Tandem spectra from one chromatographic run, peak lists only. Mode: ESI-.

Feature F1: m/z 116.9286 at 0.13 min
Ion m/z	Intensity
116.9284	100

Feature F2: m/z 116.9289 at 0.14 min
Ion m/z	Intensity
116.7112	100

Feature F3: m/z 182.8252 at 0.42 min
Ion m/z	Intensity
182.8269	100

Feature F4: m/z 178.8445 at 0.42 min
Ion m/z	Intensity
100.9239	15
160.9668	21
162.8642	15
162.9633	31
178.8439	100

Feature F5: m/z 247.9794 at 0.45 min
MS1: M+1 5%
Ion m/z	Intensity
126.9043	100
202.9160	20

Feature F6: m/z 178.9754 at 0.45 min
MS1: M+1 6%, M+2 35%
Ion m/z	Intensity
178.8443	100

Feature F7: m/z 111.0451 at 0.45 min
Ion m/z	Intensity
111.0458	100

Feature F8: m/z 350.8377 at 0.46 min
Ion m/z	Intensity
126.9047	100
142.9135	6
144.9120	19
144.9278	4
148.9244	4
150.9216	5
188.9223	3
204.9147	18
206.9120	4
222.9248	40
224.8379	15
224.9249	13
226.8356	13
252.9026	3
268.8270	7
269.8310	3
270.8276	5
270.9098	5

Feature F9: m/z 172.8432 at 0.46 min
Ion m/z	Intensity
172.8431	100

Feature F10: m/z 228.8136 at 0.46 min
Ion m/z	Intensity
126.9052	100
228.8136	31

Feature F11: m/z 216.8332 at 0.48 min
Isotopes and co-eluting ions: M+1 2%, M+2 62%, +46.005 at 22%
Ion m/z	Intensity
172.8432	100
174.8412	8

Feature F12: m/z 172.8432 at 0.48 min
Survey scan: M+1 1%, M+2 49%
Ion m/z	Intensity
101.0960	5
102.8699	4
128.8935	61
172.8429	100

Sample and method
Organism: Asparagopsis taxiformis
Instrument: Bruker timsTOF
Material: gametophyte thalli
Time: Winter
Sampling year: 2021
Sample: site: Bat galim; temp: 20
Project: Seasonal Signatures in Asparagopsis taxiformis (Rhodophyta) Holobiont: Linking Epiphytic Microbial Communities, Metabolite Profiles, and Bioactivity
